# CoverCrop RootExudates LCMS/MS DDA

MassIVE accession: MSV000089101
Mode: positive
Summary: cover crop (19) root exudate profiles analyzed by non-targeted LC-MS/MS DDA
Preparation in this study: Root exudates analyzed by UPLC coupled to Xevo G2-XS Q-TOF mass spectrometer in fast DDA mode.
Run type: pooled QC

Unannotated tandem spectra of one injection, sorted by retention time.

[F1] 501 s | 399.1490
MZ = [246.0618, 188.1543, 121.1037, 293.1196, 311.2023, 381.2325, 263.1663, 84.9592, 321.9517, 373.1394, 382.2418, 239.1632, 329.0944, 176.1394, 223.0564, 226.1164, 250.1299, 321.1945, 299.1265, 319.0996, 382.1960, 97.0894, 156.9896, 208.1097, 215.1008, 233.1025, 337.0258, 343.1331, 165.1116, 210.1834, 253.1141, 259.1769, 283.1046, 298.0782, 359.2210, 364.1505];
ab = [100, 61, 57, 53, 46, 46, 43, 40, 39, 39, 36, 35, 35, 33, 33, 33, 33, 33, 32, 31, 31, 29, 29, 29, 29, 29, 29, 29, 28, 28, 28, 28, 28, 28, 28, 28];

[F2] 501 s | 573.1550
MZ = [207.0653, 273.0752, 177.1159, 229.0542, 305.2162, 287.0830, 483.7419, 466.2192, 532.0225, 417.1768, 527.2296, 548.8201, 400.7219, 529.3440, 100.1162, 532.3448, 453.1490, 527.3114, 189.0221, 348.1727, 480.2496, 257.1565, 510.1837, 537.2483, 556.2957, 541.4507, 203.1107, 273.0990, 295.1598, 407.1489, 453.3232, 498.8192, 531.2655];
ab = [100, 63, 42, 38, 37, 36, 35, 33, 33, 31, 31, 31, 30, 29, 28, 28, 26, 25, 23, 23, 23, 22, 22, 22, 22, 21, 20, 20, 20, 20, 20, 20, 20];

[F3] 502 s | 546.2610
MZ = [546.2662, 349.1788, 535.9627, 416.9428, 431.2360, 323.1595, 509.2385, 534.6016, 484.2638, 491.2166, 154.1006, 447.3166, 261.1248, 301.0938, 527.2974, 408.2346, 330.2443, 462.1992, 278.7487, 414.8726, 433.2129, 217.0922, 357.2079, 410.1657, 141.1304, 100.1117, 149.0699, 174.0281, 349.1358, 404.9445, 420.9733, 537.3791, 152.0667, 319.1239, 440.1743];
ab = [100, 20, 19, 15, 15, 14, 14, 14, 13, 13, 12, 12, 11, 11, 11, 11, 10, 10, 10, 10, 10, 10, 10, 9, 9, 8, 8, 8, 8, 8, 8, 8, 8, 8, 8];

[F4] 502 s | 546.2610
MZ = [464.8253, 227.1596, 261.2628, 299.1142, 345.1389, 411.3078, 475.3169, 224.0337, 307.1435, 206.1369, 213.1685, 231.1284, 450.1158, 89.0612, 209.0716, 394.1981, 430.3322, 441.2203, 506.7884, 431.2486, 485.3219, 342.1335, 393.1685, 528.3553, 82.9444, 247.0877, 276.0016, 483.2841, 505.3484];
ab = [100, 76, 65, 51, 46, 41, 39, 36, 36, 35, 35, 35, 35, 32, 32, 32, 32, 32, 32, 31, 31, 30, 28, 28, 27, 27, 27, 27, 27];

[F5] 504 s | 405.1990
MZ = [121.1033, 237.1188, 205.1175, 387.2324, 150.0792, 95.0892, 81.0705, 137.0650, 346.1677, 177.0611, 185.0377, 265.1462, 303.1596, 123.0802, 147.1166, 179.0484, 221.1241, 238.1050, 148.0852, 188.0827, 341.2197, 324.2521, 157.0798, 163.0762, 275.1382, 280.1451, 387.2458, 131.0518, 145.0970, 193.1391, 206.1311, 225.1201, 239.1129, 388.3268, 359.1683, 359.2498];
ab = [100, 100, 87, 77, 74, 68, 64, 64, 64, 60, 60, 60, 57, 55, 53, 53, 53, 53, 51, 51, 51, 49, 47, 47, 45, 45, 44, 43, 43, 43, 43, 43, 43, 43, 40, 40];

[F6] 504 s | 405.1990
MZ = [203.1420, 323.1511, 323.9005, 77.0466, 156.1446, 303.1966, 319.1441, 362.2401, 230.1352, 137.1345, 162.0612, 222.1478, 209.0750, 236.0476, 315.1857, 200.8891, 321.1133, 348.1632, 184.1052, 280.2661, 331.1905, 345.1916, 346.1667, 121.0642, 177.1072, 240.1216, 248.0847, 249.0719, 257.0916, 365.1910, 164.1455, 255.0675, 257.8492, 272.2139, 324.1638, 325.2180];
ab = [100, 95, 93, 90, 77, 75, 75, 75, 73, 70, 68, 65, 60, 60, 60, 58, 58, 58, 55, 53, 53, 53, 53, 50, 50, 50, 50, 50, 50, 50, 47, 47, 47, 47, 47, 47];

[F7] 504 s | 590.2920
MZ = [545.2255, 555.4083, 564.7889, 551.2568, 217.0943, 422.2249, 365.2018, 189.0592, 496.2775, 246.1571, 432.1549, 550.2653, 554.3978, 249.1524, 317.2243, 555.3867, 421.2108, 534.0368, 251.0992, 435.1125, 507.4766, 508.0808, 581.2891, 261.1377, 273.1480, 385.0745, 449.7350, 479.2594, 533.4862, 555.3323, 215.1787, 411.2020, 412.3535, 446.1882, 531.3476, 573.3210];
ab = [100, 99, 91, 72, 70, 66, 53, 51, 47, 38, 38, 38, 38, 36, 36, 36, 35, 35, 34, 34, 34, 34, 34, 32, 32, 32, 32, 32, 32, 32, 31, 31, 31, 31, 31, 31];

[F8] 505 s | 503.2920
MZ = [201.1701, 141.0612, 427.2358, 265.1076, 463.1401, 393.1522, 499.3103, 457.1370, 229.0449, 279.1616, 320.1781, 341.1759, 251.1431, 111.0797, 106.0761, 108.0941, 411.0514, 381.1364, 388.2699, 414.1276, 447.2854, 461.1954, 309.0437, 363.1739, 379.1702, 414.2532, 463.1902, 71.0845, 349.0965, 359.2159, 331.1780, 379.0976, 384.1923, 117.0935, 133.0871, 139.0880];
ab = [100, 86, 84, 77, 65, 62, 61, 59, 51, 51, 51, 49, 48, 46, 45, 45, 45, 43, 38, 38, 38, 38, 36, 36, 36, 35, 35, 33, 32, 32, 30, 30, 30, 29, 29, 29];

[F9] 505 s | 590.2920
MZ = [555.3474, 339.1508, 207.0636, 150.1230, 487.2485, 69.0741, 247.0972, 467.0733, 475.2579, 502.2428, 555.3100, 345.3018, 359.1230, 280.1175, 505.1941, 264.1566, 284.2023, 372.1955, 421.3191, 384.1606, 405.2567, 525.2990, 531.2830, 572.3258, 463.1526, 489.1880, 290.1143, 325.0701, 358.6609, 385.2087, 429.2322, 572.4652, 89.0599, 210.2249];
ab = [100, 69, 66, 44, 39, 36, 36, 36, 36, 36, 36, 35, 35, 34, 34, 32, 32, 32, 32, 31, 31, 31, 31, 31, 30, 30, 29, 29, 29, 29, 29, 27, 26, 26];

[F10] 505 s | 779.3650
MZ = [779.3657, 762.4258, 674.3336, 717.0116, 538.2103, 494.1730, 698.0095, 342.9637, 705.3203, 763.2715, 286.1751, 582.6490, 681.0023, 235.1177, 343.1328, 481.2156, 742.7689, 716.2719, 211.1128, 608.9383, 734.1192, 599.3616, 647.2106, 553.3149, 663.2687, 386.1203, 401.2359, 583.3047, 596.3400, 680.9406, 538.2840, 628.7045, 634.8516, 261.0922, 770.9545, 446.1696];
ab = [100, 16, 13, 12, 11, 10, 10, 9, 9, 9, 9, 9, 8, 8, 8, 8, 8, 7, 7, 7, 7, 7, 7, 6, 6, 6, 6, 6, 6, 6, 6, 6, 6, 6, 6, 5];

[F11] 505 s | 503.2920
MZ = [467.2985, 355.0924, 429.2037, 207.0746, 333.3179, 361.1776, 433.6664, 183.0792, 310.1415, 279.2413, 341.1291, 259.1318, 321.1894, 401.9348, 421.3248, 257.1330, 463.1650, 463.1949, 243.0281, 462.0504, 464.0392, 116.9297, 380.0756, 211.1023, 405.2022, 422.0970, 149.0229, 179.0566, 232.1440, 342.1766, 351.8127, 386.1900, 417.1709, 423.2831, 464.1967, 485.2689];
ab = [100, 61, 57, 56, 54, 49, 47, 42, 41, 40, 40, 36, 33, 29, 29, 28, 28, 28, 27, 27, 27, 26, 26, 24, 24, 24, 22, 22, 22, 22, 22, 22, 22, 22, 22, 22];

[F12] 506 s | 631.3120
MZ = [288.9409, 89.0618, 613.3999, 481.3049, 322.0763, 422.9913, 265.1046, 366.2135, 488.3303, 557.3330, 596.2848, 327.9764, 379.0124, 622.8472, 530.5620, 285.1885, 142.1204, 386.3743, 464.2864, 570.1424, 333.1947, 367.1227, 546.0241, 438.1912, 573.1665, 602.3118, 610.7996, 549.9743, 296.2423, 511.2151, 602.0598, 604.2825, 568.8380];
ab = [100, 67, 67, 65, 60, 60, 54, 50, 49, 49, 46, 42, 40, 40, 37, 36, 35, 35, 35, 33, 32, 32, 32, 31, 31, 31, 29, 28, 27, 27, 27, 27, 26];

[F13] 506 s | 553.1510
MZ = [453.1144, 553.1569, 513.2979, 513.2806, 265.1067, 454.1086, 471.1699, 362.1453, 472.1720, 265.1245, 530.3759, 454.1295, 229.0450, 329.0931, 472.7646, 111.1208, 375.1543, 393.4722, 248.0751, 331.0844, 427.1862, 273.9919, 313.1361, 383.2344, 412.3014, 444.7748, 517.4011, 536.3292, 101.0604, 109.0274, 134.0602, 303.9772, 441.2723, 455.0222, 535.3165];
ab = [100, 38, 26, 24, 16, 15, 11, 8, 8, 8, 8, 8, 8, 7, 7, 6, 5, 5, 5, 5, 5, 5, 5, 5, 5, 4, 4, 4, 4, 4, 4, 4, 4, 4, 4];

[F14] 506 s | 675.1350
MZ = [533.2678, 632.2614, 635.2749, 658.1610, 607.8137, 375.1575, 522.3257, 171.1107, 287.1329, 576.5603, 604.1969, 613.3441, 640.3472, 177.1275, 170.9874, 525.5627, 615.2930, 325.1611, 560.1378, 617.2470, 583.8181, 549.3311, 225.1228, 386.2650, 476.2613, 544.3937, 612.3104, 634.0778, 657.3899, 176.0339, 410.2650, 540.2350, 540.3138];
ab = [100, 81, 74, 64, 60, 52, 47, 45, 45, 45, 45, 45, 44, 42, 41, 41, 40, 38, 37, 37, 36, 34, 33, 33, 33, 33, 33, 33, 33, 32, 32, 32, 32];

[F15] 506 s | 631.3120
MZ = [395.0952, 523.2775, 207.0681, 265.1167, 602.8389, 208.0641, 472.2610, 367.1096, 442.6571, 135.1272, 266.2213, 557.6852, 557.3155, 568.2283, 592.6200, 321.2113, 566.3027, 391.1972, 557.2227, 231.0444, 442.1768, 588.2621, 592.0179, 118.0977, 375.2919, 415.2551, 549.3088, 157.0503, 322.9620, 399.0560, 610.8175, 239.1236, 501.2344, 306.1524, 413.1709, 451.1637];
ab = [100, 84, 72, 52, 48, 45, 42, 42, 40, 38, 38, 36, 35, 35, 35, 34, 34, 33, 33, 32, 31, 31, 31, 29, 29, 29, 29, 28, 28, 28, 28, 26, 26, 25, 25, 25];

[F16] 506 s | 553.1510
MZ = [453.1115, 453.1302, 265.1095, 513.2958, 171.0149, 454.1328, 454.1187, 156.0817, 513.2762, 110.0387, 207.0672, 233.0468, 471.1846, 387.1902, 262.1036, 155.0354, 109.0341, 289.1130, 83.0878, 251.0528, 330.1905, 341.2418, 393.2032, 174.0907, 249.1512, 364.0807, 513.2079, 253.0994, 513.3381, 525.2355, 149.0248, 155.1137, 514.2852, 535.2912, 135.1105];
ab = [100, 79, 43, 32, 16, 16, 15, 12, 12, 11, 11, 10, 10, 10, 9, 9, 9, 8, 8, 8, 8, 7, 7, 7, 7, 7, 7, 6, 6, 6, 6, 6, 6, 6, 6];

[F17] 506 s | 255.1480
MZ = [200.1108, 109.1048, 171.1160, 91.0571, 207.1192, 81.0688, 67.0563, 186.0923, 121.0980, 153.0673, 131.0915, 149.1361, 137.1386, 83.0771, 127.9911, 211.0958, 95.0839, 158.0710, 158.1001, 185.0971, 212.1370, 213.1230, 95.0494, 181.0902, 228.0798, 107.0859, 164.1571, 135.1093, 93.0698, 111.1188, 133.0813, 131.0485, 105.0347, 130.0683, 209.0455, 209.1959];
ab = [100, 91, 72, 62, 61, 58, 53, 51, 51, 42, 40, 38, 37, 34, 33, 33, 31, 31, 30, 30, 30, 29, 28, 28, 26, 25, 24, 22, 21, 21, 21, 21, 20, 20, 20, 20];

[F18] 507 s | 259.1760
MZ = [118.9214, 185.1527, 172.1348, 119.0824, 93.0716, 97.0100, 201.0455, 157.1020, 133.1013, 105.0718, 176.1523, 173.1419, 200.0262, 95.0850, 138.0971, 242.1909, 245.1314, 171.0943, 213.0933, 135.0107, 136.9281, 81.0727, 145.0982, 77.0113, 96.0897, 108.0705, 217.0963, 241.0689, 116.0663, 136.0734, 176.1126, 135.1117, 155.9752, 156.0979, 161.0583, 164.1053];
ab = [100, 57, 49, 46, 43, 41, 41, 37, 34, 33, 31, 30, 30, 29, 25, 25, 25, 24, 24, 21, 21, 20, 20, 19, 19, 19, 19, 19, 18, 18, 18, 17, 17, 17, 17, 17];

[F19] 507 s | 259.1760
MZ = [244.1152, 109.0701, 161.1288, 170.1099, 157.0969, 67.0583, 183.1059, 232.0978, 119.0854, 176.0610, 144.0816, 81.0663, 91.0572, 157.0639, 173.0941, 174.1069, 218.0551, 121.0984, 185.1421, 191.1391, 231.1025, 82.9869, 105.0715, 242.1886, 91.0471, 105.0648, 136.9339, 151.0038, 157.1092, 119.0919, 132.0788, 136.9902, 141.0047, 171.1184, 230.1532, 251.0273];
ab = [100, 89, 89, 89, 87, 80, 64, 60, 58, 58, 56, 53, 53, 53, 53, 53, 53, 51, 51, 51, 51, 49, 49, 49, 47, 47, 47, 47, 47, 44, 44, 44, 44, 44, 44, 44];

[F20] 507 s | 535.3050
MZ = [477.1798, 517.3129, 340.1443, 277.1568, 442.2584, 207.1653, 243.0797, 494.3045, 131.0831, 133.0638, 454.0857, 300.1181, 193.0102, 459.1961, 476.8354, 271.1369, 431.2997, 313.2264, 223.0925, 413.8222, 453.3051, 462.3012, 495.2935, 216.1372, 393.2118, 79.0519, 408.1411, 496.2512, 239.0923, 459.2816, 499.3190, 500.0874, 164.0648, 195.1689, 406.9163, 478.1737];
ab = [100, 94, 56, 49, 48, 46, 45, 41, 40, 39, 38, 35, 34, 34, 34, 33, 33, 30, 29, 29, 29, 29, 29, 28, 28, 27, 27, 27, 26, 26, 26, 26, 24, 24, 24, 24];

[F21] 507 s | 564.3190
MZ = [241.2386, 420.2083, 265.2039, 519.2011, 149.0202, 414.7792, 361.3099, 470.7279, 351.1582, 535.3078, 73.0314, 464.2301, 418.2614, 282.1978, 524.2136, 112.1164, 113.1151, 425.1192, 445.2281, 497.2372, 512.6801, 525.0675, 265.1045, 307.2059, 301.1956, 501.2812, 245.0748, 285.2477, 300.0400, 335.9337, 398.2899, 442.7980, 464.3393, 321.0188];
ab = [100, 94, 80, 75, 49, 48, 46, 43, 42, 42, 35, 35, 34, 33, 33, 30, 30, 30, 30, 30, 30, 30, 29, 29, 28, 28, 27, 27, 27, 27, 27, 27, 27, 25];

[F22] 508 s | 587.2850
MZ = [587.2919, 346.2691, 505.2893, 311.0582, 144.0778, 131.0752, 336.0515, 283.1078, 309.1551, 112.1156, 375.1870, 194.0979, 425.7046, 558.2733, 340.1649, 323.2372, 378.0665, 551.4401, 569.1332, 409.2104, 459.2664, 508.2765, 549.3184, 403.2289, 457.0014, 502.2671, 541.6079, 243.0952, 541.3072, 547.3235, 173.1152, 478.2533, 505.0903, 547.1413, 570.4136];
ab = [100, 13, 12, 12, 11, 10, 10, 9, 9, 8, 7, 7, 7, 6, 6, 6, 6, 6, 6, 6, 6, 6, 6, 5, 5, 5, 5, 5, 5, 5, 5, 5, 5, 5, 4];

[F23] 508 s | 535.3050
MZ = [292.0788, 505.3079, 471.2881, 495.2605, 464.2160, 318.2502, 363.1609, 304.1605, 451.1939, 517.4302, 439.3216, 462.3334, 177.9278, 127.0808, 438.2881, 477.1420, 405.1062, 453.0123, 470.3693, 172.8942, 378.2939, 428.1844, 275.1416, 494.2234, 208.0695, 224.2378, 265.1111, 454.9205, 516.4014, 518.1772, 255.1313, 454.1811, 457.3040];
ab = [100, 81, 74, 67, 56, 55, 49, 44, 41, 38, 36, 36, 35, 33, 33, 33, 31, 31, 31, 28, 28, 28, 27, 26, 25, 25, 25, 25, 25, 25, 24, 24, 24];

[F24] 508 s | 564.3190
MZ = [441.8299, 523.3424, 502.2650, 119.0901, 186.1233, 265.1126, 343.1431, 153.0957, 523.2009, 523.2789, 386.1964, 125.0959, 459.2559, 97.0658, 226.1220, 437.2070, 427.9810, 525.3159, 221.1186, 542.6027, 483.1314, 518.1783, 210.1019, 321.2057, 433.3454, 519.3046, 387.6891, 524.3280, 292.1141, 436.0984, 350.1930, 394.2023, 462.3956, 466.8911, 183.0318, 318.1731];
ab = [100, 80, 78, 75, 75, 68, 67, 62, 60, 58, 57, 55, 55, 48, 48, 48, 47, 47, 45, 45, 42, 42, 40, 40, 40, 40, 38, 38, 37, 37, 35, 35, 35, 35, 33, 33];

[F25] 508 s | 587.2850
MZ = [543.2393, 449.2593, 548.0349, 535.7971, 565.8209, 476.7622, 546.2657, 557.5757, 460.2473, 137.0992, 395.7746, 373.1465, 423.2412, 478.1294, 228.1008, 491.2935, 505.2179, 536.8133, 548.8389, 117.0592, 229.0472, 284.9454, 547.2123, 547.0282, 557.3419, 205.0892, 411.7179, 566.1976, 579.3118, 271.1324, 289.1576, 339.0873, 421.2237, 512.0944, 543.0349];
ab = [100, 97, 52, 44, 41, 40, 40, 36, 35, 34, 31, 28, 28, 28, 27, 27, 27, 27, 27, 26, 26, 26, 26, 24, 24, 23, 23, 23, 23, 22, 22, 22, 22, 22, 22];

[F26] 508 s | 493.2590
MZ = [219.1515, 120.0808, 267.1447, 295.1382, 247.1410, 493.2520, 121.0922, 199.1437, 268.1541, 267.1587, 204.0636, 301.1915, 475.3229, 352.1844, 103.0598, 412.1152, 247.1028, 273.2010, 171.1474, 174.1255, 247.1534, 248.1595, 320.1554, 319.1519, 324.2533, 346.1317, 184.1052, 269.2145, 295.1217, 308.2345, 469.2761, 295.1534, 275.1599, 337.0322, 314.0511, 356.1450];
ab = [100, 60, 44, 36, 30, 22, 15, 14, 14, 14, 11, 11, 10, 10, 10, 10, 9, 9, 9, 8, 8, 8, 8, 7, 7, 7, 7, 7, 6, 6, 6, 6, 6, 6, 6, 6];

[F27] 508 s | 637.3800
MZ = [207.0708, 207.0610, 265.1088, 460.1014, 281.1518, 355.0954, 149.0209, 584.3438, 550.7969, 247.0985, 619.3121, 367.1989, 413.1480, 507.3058, 533.2343, 149.0310, 471.1972, 374.1501, 414.1473, 552.1365, 413.1174, 428.2600, 428.9581, 514.9391, 516.0206, 544.0925, 237.0876, 239.1784, 297.0411, 471.2116, 545.9996, 615.3515, 292.2042, 509.7493, 243.0864, 323.1915];
ab = [100, 67, 40, 25, 22, 22, 19, 18, 17, 16, 15, 15, 13, 13, 13, 11, 11, 10, 10, 10, 10, 10, 10, 10, 10, 10, 9, 9, 9, 9, 9, 9, 9, 9, 8, 8];

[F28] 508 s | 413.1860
MZ = [149.0288, 395.3063, 290.1396, 139.0762, 126.1043, 295.1373, 189.0648, 353.3274, 373.2001, 329.3164, 73.0483, 314.2310, 237.1192, 355.0760, 247.1009, 294.1990, 372.2650, 205.1146, 243.0720, 135.0086, 177.1260, 189.0545, 228.2313, 331.1584, 81.0645, 100.1136, 211.1736, 225.1700, 227.1411, 331.1852, 372.1737, 103.0182, 118.0853, 207.0692, 314.1586, 337.2449];
ab = [100, 50, 45, 42, 36, 36, 33, 32, 32, 30, 23, 23, 22, 22, 21, 21, 21, 20, 20, 19, 19, 19, 19, 19, 19, 19, 19, 19, 19, 19, 19, 18, 18, 18, 18, 18];

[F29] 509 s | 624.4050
MZ = [474.0150, 465.8856, 547.4160, 382.9701, 527.2218, 546.1814, 563.2025, 129.0925, 241.1413, 355.1987, 467.2251, 527.3460, 452.2422, 367.1352, 155.0334, 181.1233, 213.0920, 300.1174, 469.2246, 470.2090, 616.3315, 351.1394, 448.1731, 606.3716, 305.1590, 346.1320, 509.3443, 614.3408, 543.5848, 588.9985, 607.4099, 327.2143];
ab = [100, 46, 39, 34, 34, 34, 34, 33, 33, 33, 32, 32, 30, 29, 28, 28, 28, 28, 28, 28, 28, 26, 26, 26, 25, 25, 25, 25, 24, 24, 24, 23];

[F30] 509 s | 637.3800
MZ = [637.3881, 601.3876, 621.2040, 265.1110, 207.0620, 353.1601, 615.3154, 207.0822, 207.0753, 583.3022, 202.1010, 561.1221, 311.1340, 438.3053, 303.1448, 413.1207, 511.2701, 332.1851, 377.0866, 413.2301, 620.1783, 251.1465, 505.2664, 596.2282, 131.0712, 211.0934, 314.2740, 627.1918, 179.1192, 254.1576, 258.1372, 275.1222, 388.1122, 409.9704, 439.2316, 589.2830];
ab = [100, 10, 10, 7, 6, 6, 6, 5, 5, 5, 4, 4, 4, 4, 3, 3, 3, 3, 3, 3, 3, 3, 3, 3, 3, 3, 3, 3, 2, 2, 2, 2, 2, 2, 2, 2];
